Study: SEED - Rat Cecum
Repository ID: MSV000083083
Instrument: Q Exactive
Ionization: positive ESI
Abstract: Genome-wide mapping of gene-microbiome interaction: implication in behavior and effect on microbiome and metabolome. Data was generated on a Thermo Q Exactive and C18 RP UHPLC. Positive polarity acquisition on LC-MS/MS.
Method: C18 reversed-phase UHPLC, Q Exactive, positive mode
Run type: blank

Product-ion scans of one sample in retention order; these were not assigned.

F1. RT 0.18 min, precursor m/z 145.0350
122.0190;1.000,84.9597;0.162,121.9661;0.104,97.0076;0.070

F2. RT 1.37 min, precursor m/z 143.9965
84.9597;1.000,122.0190;0.637,120.0234;0.583,97.0075;0.170,102.9701;0.159,121.9656;0.070,78.9972;0.045,102.0133;0.043,120.9808;0.039

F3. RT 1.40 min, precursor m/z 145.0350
122.0190;1.000,84.9596;0.158,121.9658;0.100,97.0074;0.083

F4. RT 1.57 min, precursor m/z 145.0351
122.0191;1.000,84.9597;0.162,121.9662;0.110,97.0075;0.085,104.0090;0.034

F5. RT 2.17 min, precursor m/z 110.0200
87.0040;1.000,77.9988;0.128,96.0092;0.083,88.0040;0.031,72.9373;0.031

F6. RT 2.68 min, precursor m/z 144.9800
121.9660;1.000,62.9294;0.195,103.9555;0.124,144.9818;0.046

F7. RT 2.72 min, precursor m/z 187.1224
187.1225;1.000,88.0215;0.106,122.9642;0.045,145.9801;0.015,116.1064;0.012,83.0855;0.011

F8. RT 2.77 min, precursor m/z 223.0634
223.0643;1.000,215.1204;0.265,139.0963;0.229

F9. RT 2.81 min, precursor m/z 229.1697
229.1698;1.000,193.8749;0.021

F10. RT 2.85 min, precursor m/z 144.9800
121.9660;1.000,62.9294;0.190,103.9555;0.139,144.9821;0.052

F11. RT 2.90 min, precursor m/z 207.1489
115.9640;1.000,207.1489;0.743,133.9745;0.291,148.1120;0.211,165.9917;0.080,184.0011;0.061,66.8810;0.035

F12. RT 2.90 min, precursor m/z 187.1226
187.1226;1.000,122.9642;0.091,88.0215;0.054,145.9795;0.014,83.0857;0.013,111.9786;0.009,51.9607;0.008

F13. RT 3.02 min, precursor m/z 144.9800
121.9660;1.000,62.9294;0.182,103.9554;0.119,144.9818;0.042

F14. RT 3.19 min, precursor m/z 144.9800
121.9660;1.000,62.9294;0.191,103.9554;0.134,144.9823;0.042

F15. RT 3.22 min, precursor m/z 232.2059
232.2060;1.000,174.1281;0.165

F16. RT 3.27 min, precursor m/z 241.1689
241.1694;1.000,174.9797;0.064,62.0758;0.057

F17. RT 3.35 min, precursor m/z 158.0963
158.0963;1.000,117.9595;0.109,102.0912;0.090,75.9490;0.022,115.9638;0.022,86.0526;0.019,57.8955;0.015

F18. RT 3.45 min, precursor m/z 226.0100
91.0543;1.000,69.0703;0.537,119.0630;0.482,51.0138;0.393

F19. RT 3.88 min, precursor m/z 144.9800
121.9660;1.000,62.9294;0.177,103.9554;0.124,144.9822;0.039

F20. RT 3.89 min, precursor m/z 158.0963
158.0962;1.000,117.9592;0.148,102.0911;0.054,115.9637;0.052,76.9331;0.042,93.9589;0.040,62.0186;0.031

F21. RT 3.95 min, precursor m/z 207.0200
115.9639;1.000,133.9743;0.236,184.0012;0.119,116.9715;0.064,165.9906;0.060,148.1115;0.056

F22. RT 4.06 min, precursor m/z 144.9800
121.9659;1.000,62.9294;0.197,103.9553;0.108,120.9646;0.040,144.9820;0.038

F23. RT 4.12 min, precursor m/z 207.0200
115.9638;1.000,133.9743;0.275,184.0014;0.142,165.9911;0.080,116.9719;0.056,156.9907;0.032

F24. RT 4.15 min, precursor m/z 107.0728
107.0728;1.000,91.0540;0.139,91.1116;0.067,68.9406;0.066

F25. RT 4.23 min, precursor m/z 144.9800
121.9660;1.000,62.9294;0.183,103.9554;0.126,144.9823;0.041

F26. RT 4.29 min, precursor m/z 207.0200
115.9639;1.000,133.9744;0.255,184.0016;0.130,165.9906;0.086,116.9721;0.031

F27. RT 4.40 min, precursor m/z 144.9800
121.9659;1.000,62.9293;0.193,103.9554;0.142,120.9648;0.040,144.9820;0.035

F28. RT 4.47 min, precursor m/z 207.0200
115.9639;1.000,133.9743;0.258,184.0015;0.113,165.9907;0.093

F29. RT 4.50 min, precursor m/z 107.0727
107.0729;1.000,79.0545;0.176,94.8919;0.101,53.0391;0.089,99.0839;0.087

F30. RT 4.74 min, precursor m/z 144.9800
121.9659;1.000,62.9293;0.182,103.9553;0.122,120.9649;0.058,144.9820;0.039
